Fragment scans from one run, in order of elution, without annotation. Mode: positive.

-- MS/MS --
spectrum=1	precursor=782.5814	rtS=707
m/z, intensidad
69.0665, 5
146.9869, 9
153.0924, 6
162.1922, 6
184.0728, 100
185.0744, 8
361.2672, 5
496.9535, 5
543.0380, 5
558.7986, 5
578.5311, 5
616.3687, 5
622.0470, 7
668.0443, 5

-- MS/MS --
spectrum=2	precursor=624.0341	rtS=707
m/z, intensidad
331.9532, 2
393.9720, 4
413.9752, 3
455.9841, 3
475.9955, 4
477.9886, 6
540.0044, 13
541.0139, 2
558.0132, 5
622.0291, 100
624.0308, 2

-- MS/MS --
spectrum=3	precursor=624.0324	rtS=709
m/z, intensidad
331.9561, 3
393.9700, 3
413.9783, 3
415.9733, 3
455.9857, 4
475.9911, 3
477.9875, 8
540.0054, 13
541.0099, 3
558.0177, 4
622.0291, 100
624.0333, 3

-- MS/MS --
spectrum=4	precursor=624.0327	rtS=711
m/z, intensidad
393.9705, 4
413.9759, 2
455.9869, 3
475.9939, 3
477.9898, 5
540.0060, 14
558.0165, 4
622.0297, 100
624.0376, 3

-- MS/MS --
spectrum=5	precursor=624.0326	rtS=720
m/z, intensidad
393.9688, 4
413.9781, 3
415.9732, 2
455.9876, 4
475.9956, 3
477.9869, 5
540.0065, 15
541.0058, 3
558.0162, 5
622.0287, 100
624.0361, 4

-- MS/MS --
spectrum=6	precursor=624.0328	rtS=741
m/z, intensidad
331.9569, 2
393.9660, 3
413.9773, 2
415.9698, 2
455.9877, 4
475.9935, 3
477.9865, 6
540.0061, 14
541.0085, 2
558.0154, 5
622.0282, 100
624.0339, 3

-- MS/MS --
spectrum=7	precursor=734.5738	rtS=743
m/z, intensidad
75.9799, 6
160.0172, 5
176.9905, 6
182.9900, 6
184.0725, 100
267.0038, 5
425.2782, 5
461.0849, 5
502.3288, 5
511.6976, 5
516.1010, 5
519.0757, 5
574.8610, 5
734.5630, 11

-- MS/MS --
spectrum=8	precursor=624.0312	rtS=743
m/z, intensidad
393.9692, 3
415.9743, 3
455.9850, 3
475.9971, 3
477.9896, 5
540.0057, 14
558.0172, 5
622.0294, 100
624.0292, 3

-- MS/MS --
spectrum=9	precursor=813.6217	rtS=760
m/z, intensidad
104.1110, 3
124.9990, 3
184.0730, 100
185.0782, 10
186.0799, 3
338.1066, 2
487.7152, 2
506.3649, 2
569.0304, 2
626.5161, 3
750.4991, 3
810.5812, 4
811.5983, 2
813.6142, 6

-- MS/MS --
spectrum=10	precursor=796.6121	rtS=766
m/z, intensidad
184.0728, 100
264.2626, 9
314.1413, 11
340.9226, 10
347.1760, 9
390.8985, 12
476.8494, 9
498.7690, 9
514.3251, 10
523.1094, 10
544.8801, 10
657.5908, 9
794.7599, 9
796.6193, 11

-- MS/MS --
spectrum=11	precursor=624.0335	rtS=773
m/z, intensidad
289.9413, 2
393.9688, 6
413.9742, 3
415.9738, 3
455.9840, 3
475.9915, 4
477.9883, 5
540.0061, 14
541.0156, 2
558.0162, 5
622.0287, 100
624.0299, 4

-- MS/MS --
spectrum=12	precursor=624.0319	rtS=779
m/z, intensidad
269.9382, 2
331.9521, 3
393.9690, 5
413.9793, 3
415.9744, 3
455.9861, 3
475.9935, 4
477.9894, 6
540.0036, 14
541.0073, 3
558.0160, 7
622.0282, 100
624.0308, 3

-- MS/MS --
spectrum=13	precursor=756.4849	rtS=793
m/z, intensidad
98.9851, 4
136.9983, 4
137.1288, 4
184.0731, 100
211.9502, 5
318.9004, 5
337.2800, 4
339.2932, 4
346.7982, 4
356.8543, 4
490.0033, 4
615.5587, 5
615.6571, 5
617.5724, 8

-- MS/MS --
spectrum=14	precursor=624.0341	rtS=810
m/z, intensidad
393.9752, 3
415.9725, 3
455.9850, 3
475.9926, 4
477.9868, 4
540.0067, 17
558.0127, 6
622.0283, 100
624.0322, 4

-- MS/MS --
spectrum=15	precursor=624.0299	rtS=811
m/z, intensidad
393.9699, 4
413.9776, 3
415.9729, 2
455.9867, 3
475.9919, 4
477.9887, 6
540.0038, 15
541.0087, 3
558.0166, 4
622.0288, 100
624.0336, 2

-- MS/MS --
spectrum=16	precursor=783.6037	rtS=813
m/z, intensidad
113.0644, 5
127.1510, 6
146.9866, 10
165.1610, 6
184.0725, 100
185.0746, 6
244.8397, 5
483.0235, 6
577.5265, 5
641.5817, 24
642.5953, 8
643.5969, 5
723.5190, 6
782.0196, 6

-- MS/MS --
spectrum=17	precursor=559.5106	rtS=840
m/z, intensidad
135.0045, 10
184.8884, 8
184.9091, 8
185.8847, 9
200.9530, 9
206.9014, 7
283.1865, 8
285.8147, 8
288.9763, 7
333.0147, 9
346.7906, 9
393.2238, 8
511.9945, 8
559.5157, 100

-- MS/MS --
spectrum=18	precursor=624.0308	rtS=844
m/z, intensidad
331.9573, 3
393.9677, 4
413.9815, 2
415.9742, 5
455.9891, 3
475.9902, 4
477.9872, 6
540.0052, 16
541.0141, 2
558.0150, 5
622.0283, 100

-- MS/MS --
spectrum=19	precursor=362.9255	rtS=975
m/z, intensidad
90.9765, 15
90.9970, 9
158.9633, 100
168.8690, 9
182.8906, 8
205.1049, 11
219.0380, 8
226.9012, 8
226.9505, 46
227.9577, 8
238.1320, 8
254.8591, 9
317.0908, 8
361.2145, 9

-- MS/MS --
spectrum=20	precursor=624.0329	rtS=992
m/z, intensidad
393.9690, 3
413.9763, 2
415.9725, 2
455.9909, 3
475.9918, 3
477.9885, 5
540.0062, 11
541.0126, 2
558.0201, 4
622.0286, 100
624.0300, 3

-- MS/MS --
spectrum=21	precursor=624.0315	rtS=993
m/z, intensidad
393.9709, 4
415.9750, 2
455.9886, 4
477.9893, 5
540.0043, 14
541.0101, 3
558.0176, 3
622.0295, 100
624.0356, 4

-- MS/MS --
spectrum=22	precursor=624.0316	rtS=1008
m/z, intensidad
331.9523, 2
393.9698, 3
413.9763, 3
415.9709, 2
455.9889, 3
475.9931, 3
477.9885, 5
540.0050, 14
541.0079, 2
558.0142, 4
622.0280, 100
624.0288, 2

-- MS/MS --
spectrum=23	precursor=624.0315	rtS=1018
m/z, intensidad
331.9532, 2
393.9701, 3
413.9753, 2
415.9707, 2
455.9853, 3
475.9954, 4
477.9893, 5
540.0045, 12
558.0154, 4
622.0280, 100
624.0324, 2

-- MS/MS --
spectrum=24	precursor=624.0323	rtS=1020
m/z, intensidad
393.9696, 3
455.9862, 2
475.9917, 3
477.9883, 5
540.0041, 11
558.0136, 4
622.0279, 100
624.0336, 3

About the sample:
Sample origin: Mus musculus
MS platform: maXis
Preparation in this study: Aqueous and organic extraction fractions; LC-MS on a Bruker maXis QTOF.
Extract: aqueous
Project: Mouse dataset
Keywords: Mouse
